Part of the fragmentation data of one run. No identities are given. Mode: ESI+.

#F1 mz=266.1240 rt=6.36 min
mz,intensity
159.0138,20
201.0608,93
223.0816,110
225.0972,258
241.0922,197
243.1078,999
253.1035,70

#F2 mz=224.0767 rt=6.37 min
mz,intensity
116.9660,358
139.9822,361
156.9975,125
159.0130,605
165.0546,266
181.0336,251
182.0291,999
183.0493,238
199.0444,452
201.0599,461

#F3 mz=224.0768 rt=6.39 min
mz,intensity
116.9663,369
139.9825,375
156.9978,160
159.0135,499
165.0550,290
181.0342,239
182.0295,999
183.0497,264
199.0448,500
201.0606,467

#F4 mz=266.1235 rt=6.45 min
mz,intensity
159.0137,23
201.0604,102
223.0811,110
224.0768,20
225.0969,268
241.0919,205
243.1074,999
253.1033,71

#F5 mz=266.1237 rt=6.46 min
mz,intensity
159.0134,22
201.0602,105
223.0808,114
225.0964,258
241.0915,212
243.1071,999
253.1027,66

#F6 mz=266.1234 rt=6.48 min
mz,intensity
201.0607,96
223.0814,104
225.0970,258
241.0920,208
243.1076,999
253.1036,64

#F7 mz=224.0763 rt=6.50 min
mz,intensity
116.9663,373
139.9824,417
156.9977,145
159.0134,586
165.0550,245
181.0342,237
182.0294,999
183.0498,226
199.0448,532
201.0605,467

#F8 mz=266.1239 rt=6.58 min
mz,intensity
159.0124,22
201.0595,82
223.0800,110
225.0957,247
241.0907,205
243.1061,999
253.1017,64

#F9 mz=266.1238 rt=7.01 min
mz,intensity
159.0134,22
201.0606,89
223.0813,95
225.0970,259
241.0921,212
243.1076,999
253.1033,66

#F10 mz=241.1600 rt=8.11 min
mz,intensity
122.0962,305
123.0799,35
140.1069,215
152.0702,34
164.1067,92
181.1334,273
182.1174,178
199.0447,37
199.1439,999
223.1438,100

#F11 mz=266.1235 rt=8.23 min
mz,intensity
150.0774,23
159.0137,22
201.0603,113
223.0809,121
225.0966,289
241.0916,226
243.1071,999
253.1030,61

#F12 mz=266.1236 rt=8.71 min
mz,intensity
159.0137,28
167.1188,22
201.0607,97
223.0816,102
225.0971,267
241.0922,217
243.1078,999
248.1429,30
253.1035,53

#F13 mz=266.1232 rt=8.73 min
mz,intensity
159.0132,26
201.0605,87
223.0811,110
224.0769,23
225.0967,265
241.0918,235
243.1073,999
248.1434,36
253.1026,64

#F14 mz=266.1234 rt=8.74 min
mz,intensity
159.0131,22
201.0602,95
223.0809,100
225.0966,248
241.0916,201
243.1072,999
248.1376,26
253.1029,63

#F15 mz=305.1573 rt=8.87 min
mz,intensity
123.0883,39
181.2162,48
209.1288,116
215.1171,46
266.0014,46
287.1422,185
305.1577,999

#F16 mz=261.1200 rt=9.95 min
mz,intensity
136.0753,999
147.0436,121
155.0811,164
216.1016,41
219.9361,22
233.1277,676
243.1120,53
244.0957,32

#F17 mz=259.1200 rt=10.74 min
mz,intensity
130.0853,75
140.1073,288
157.0761,80
165.0242,182
182.1173,251
199.1442,509
217.9402,496
235.9518,134
241.0977,117
241.1549,999

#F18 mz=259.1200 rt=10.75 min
mz,intensity
121.0318,43
140.1065,236
165.0224,140
182.1167,200
195.8963,44
199.1433,486
217.9393,353
235.9494,101
241.0972,161
241.1540,999

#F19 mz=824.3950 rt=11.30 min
mz,intensity
244.1280,52
337.1512,163
345.1888,52
434.2043,75
488.2522,208
553.2773,535
581.2731,999
598.2882,39
616.3092,98
806.3815,50

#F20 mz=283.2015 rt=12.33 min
mz,intensity
211.0862,276
223.0854,108
227.0856,135
235.0862,207
239.0809,999
247.0860,227
247.2412,66
251.0825,129
265.0966,378
265.2512,108

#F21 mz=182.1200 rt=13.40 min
mz,intensity
121.9715,59
123.0806,220
139.9824,999
140.1069,169
147.0806,267
148.8440,54
164.0167,55
164.0712,83
164.0968,68
165.0907,144

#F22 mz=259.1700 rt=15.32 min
mz,intensity
140.1066,186
165.0240,105
182.1176,218
199.1440,549
216.1018,797
217.9398,429
225.1589,113
235.9509,129
241.1547,999
241.1996,99

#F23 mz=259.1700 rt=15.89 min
mz,intensity
140.1072,198
165.0231,107
182.1176,226
199.1444,515
213.1392,258
217.9403,347
225.1599,88
235.9509,123
241.1550,999
241.1988,64

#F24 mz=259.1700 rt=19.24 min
mz,intensity
140.1072,199
165.0235,92
176.0932,124
177.0856,999
182.1175,208
199.1443,416
217.9401,388
225.1602,69
235.9510,130
241.1549,879

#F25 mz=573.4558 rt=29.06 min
mz,intensity
179.0013,655
194.9963,999
210.9912,759
229.0016,393
235.0641,338
249.0797,336
251.0590,299
267.0905,454
417.2675,383
435.2784,396

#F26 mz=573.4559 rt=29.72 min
mz,intensity
179.0009,621
194.9957,999
210.9907,735
229.0011,338
235.0633,352
249.0790,394
267.0895,416
417.2665,307
435.2772,377
556.4126,426

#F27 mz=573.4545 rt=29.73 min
mz,intensity
179.0007,615
194.9956,999
210.9905,704
229.0010,350
235.0632,333
249.0787,367
251.0582,333
267.0894,403
435.2769,390
556.4123,382

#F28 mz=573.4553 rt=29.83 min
mz,intensity
179.0009,690
194.9958,999
210.9908,737
229.0013,341
235.0635,314
249.0792,352
251.0584,291
267.0898,386
417.2668,300
435.2775,391

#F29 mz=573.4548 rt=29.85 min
mz,intensity
179.0005,648
194.9955,999
210.9904,754
229.0008,386
235.0630,314
249.0788,324
251.0580,343
267.0891,452
417.2659,293
435.2766,365

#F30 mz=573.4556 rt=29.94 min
mz,intensity
179.0010,679
194.9958,999
210.9908,717
229.0013,353
235.0637,344
249.0792,325
251.0584,311
267.0898,411
417.2666,307
435.2774,375

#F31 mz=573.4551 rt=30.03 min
mz,intensity
179.0006,659
194.9955,999
210.9903,673
229.0007,385
235.0630,368
249.0785,329
251.0580,336
267.0892,415
417.2661,314
435.2766,334

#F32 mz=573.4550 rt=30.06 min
mz,intensity
179.0009,665
194.9958,999
210.9907,722
229.0011,382
235.0634,332
249.0791,332
251.0585,323
267.0897,415
417.2668,307
435.2774,341

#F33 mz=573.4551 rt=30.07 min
mz,intensity
179.0012,671
194.9961,999
210.9910,782
229.0014,391
235.0637,342
249.0795,323
251.0587,315
267.0901,408
417.2673,301
435.2778,349

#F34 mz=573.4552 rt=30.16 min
mz,intensity
179.0015,647
194.9964,999
210.9913,718
229.0019,353
235.0641,314
249.0799,332
251.0591,313
267.0905,387
417.2682,304
435.2785,370

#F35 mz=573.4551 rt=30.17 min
mz,intensity
179.0009,618
194.9958,999
210.9907,699
229.0011,373
235.0634,328
249.0790,329
251.0585,309
267.0898,412
417.2671,282
435.2773,380

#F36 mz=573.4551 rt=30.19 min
mz,intensity
179.0011,687
194.9960,999
210.9909,726
229.0014,379
235.0639,369
249.0793,340
251.0587,295
267.0898,404
417.2668,281
435.2777,386

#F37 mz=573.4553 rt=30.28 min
mz,intensity
179.0012,648
194.9961,999
210.9910,707
229.0015,374
235.0638,351
249.0794,332
251.0586,321
267.0899,397
417.2672,314
435.2780,366

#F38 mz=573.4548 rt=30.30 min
mz,intensity
179.0014,633
194.9964,999
210.9913,697
229.0018,370
235.0640,310
249.0798,286
251.0591,287
267.0904,397
417.2681,287
435.2782,366

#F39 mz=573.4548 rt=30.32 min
mz,intensity
179.0013,632
194.9962,999
210.9911,686
229.0016,334
235.0639,315
249.0797,325
251.0589,274
267.0903,376
417.2675,286
435.2781,326

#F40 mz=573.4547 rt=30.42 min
mz,intensity
179.0016,700
194.9966,999
210.9915,778
229.0022,348
235.0644,340
249.0801,351
251.0594,333
267.0906,389
417.2683,307
435.2791,375

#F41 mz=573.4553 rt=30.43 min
mz,intensity
179.0011,708
194.9960,999
210.9909,745
229.0014,367
235.0638,318
249.0793,353
251.0586,348
267.0899,439
417.2672,329
435.2777,365

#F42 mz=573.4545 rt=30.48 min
mz,intensity
179.0008,626
194.9957,999
210.9906,724
229.0011,379
235.0634,311
249.0791,340
251.0583,316
267.0895,438
417.2669,310
435.2772,355

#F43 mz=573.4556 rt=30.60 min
mz,intensity
179.0014,656
194.9963,999
196.9756,318
210.9912,731
229.0018,348
249.0799,322
251.0590,329
267.0902,433
417.2679,325
435.2781,409

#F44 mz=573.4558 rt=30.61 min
mz,intensity
179.0013,612
194.9962,999
210.9911,702
229.0017,358
235.0639,303
249.0797,319
251.0589,296
267.0903,414
417.2675,285
435.2781,339

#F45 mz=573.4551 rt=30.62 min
mz,intensity
179.0007,661
194.9956,999
210.9905,752
229.0010,368
235.0632,351
249.0788,325
251.0582,278
267.0895,397
417.2664,300
435.2769,356

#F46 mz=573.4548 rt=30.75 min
mz,intensity
179.0010,678
194.9960,999
210.9909,781
229.0014,390
235.0636,348
249.0793,349
251.0586,341
267.0899,458
417.2668,322
435.2776,386

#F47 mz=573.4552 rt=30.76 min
mz,intensity
179.0014,652
194.9964,999
210.9913,754
229.0020,382
235.0641,333
249.0799,321
251.0592,303
267.0905,385
417.2682,288
435.2784,336

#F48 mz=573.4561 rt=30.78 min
mz,intensity
179.0010,626
194.9959,999
210.9908,676
229.0013,375
235.0636,318
249.0791,306
251.0585,294
267.0899,382
417.2670,300
435.2774,400

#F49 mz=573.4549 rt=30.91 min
mz,intensity
179.0011,649
194.9960,999
196.9752,299
210.9909,763
229.0014,350
235.0636,343
249.0793,361
251.0586,314
267.0899,374
435.2776,359

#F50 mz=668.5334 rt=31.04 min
mz,intensity
203.1399,52
316.2246,63
421.3442,229
492.3792,21
510.3932,100
605.4610,21
623.4768,999
626.5815,40
644.5931,73

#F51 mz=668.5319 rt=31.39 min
mz,intensity
203.1397,63
316.2243,63
421.3436,215
510.3928,105
605.4626,23
623.4756,999
623.5655,42
626.5795,57
644.5923,81

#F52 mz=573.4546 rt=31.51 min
mz,intensity
179.0012,634
194.9961,999
196.9754,292
210.9911,750
229.0016,408
235.0639,361
249.0795,342
251.0587,321
267.0901,411
435.2779,374

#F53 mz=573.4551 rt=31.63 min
mz,intensity
179.0011,671
194.9960,999
210.9909,714
229.0014,321
235.0637,301
249.0794,322
251.0585,271
267.0900,380
417.2669,302
435.2776,374

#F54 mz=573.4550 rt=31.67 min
mz,intensity
179.0011,664
194.9960,999
210.9910,797
229.0014,369
235.0636,324
249.0793,315
251.0587,296
267.0899,428
417.2672,286
435.2774,394

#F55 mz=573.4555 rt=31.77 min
mz,intensity
179.0013,620
194.9962,999
210.9912,734
229.0017,362
235.0641,327
249.0797,314
251.0589,298
267.0903,424
417.2675,302
435.2785,375

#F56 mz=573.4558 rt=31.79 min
mz,intensity
179.0013,657
194.9962,999
210.9912,755
229.0017,354
235.0639,334
249.0797,316
251.0590,294
267.0902,377
417.2678,283
435.2785,373

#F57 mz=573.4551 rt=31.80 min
mz,intensity
179.0014,631
194.9964,999
210.9913,770
229.0019,359
235.0641,312
249.0798,285
251.0592,305
267.0905,421
417.2681,271
435.2785,350

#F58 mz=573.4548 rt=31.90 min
mz,intensity
179.0010,683
194.9960,999
210.9909,700
229.0014,370
235.0636,335
249.0793,300
251.0587,286
267.0898,411
417.2670,306
435.2776,397

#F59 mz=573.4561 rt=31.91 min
mz,intensity
179.0010,662
194.9959,999
210.9907,748
229.0013,402
235.0635,315
249.0792,324
251.0583,299
267.0898,431
417.2673,326
435.2774,367

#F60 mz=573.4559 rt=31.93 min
mz,intensity
179.0010,627
194.9959,999
210.9908,717
229.0013,377
235.0634,314
249.0792,302
251.0585,291
267.0898,391
417.2672,290
435.2776,351

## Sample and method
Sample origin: Actinomycetes
Extract: dichloromethane/methanol
Study: T ISH SEVEN STRAIN MODELLING
MassIVE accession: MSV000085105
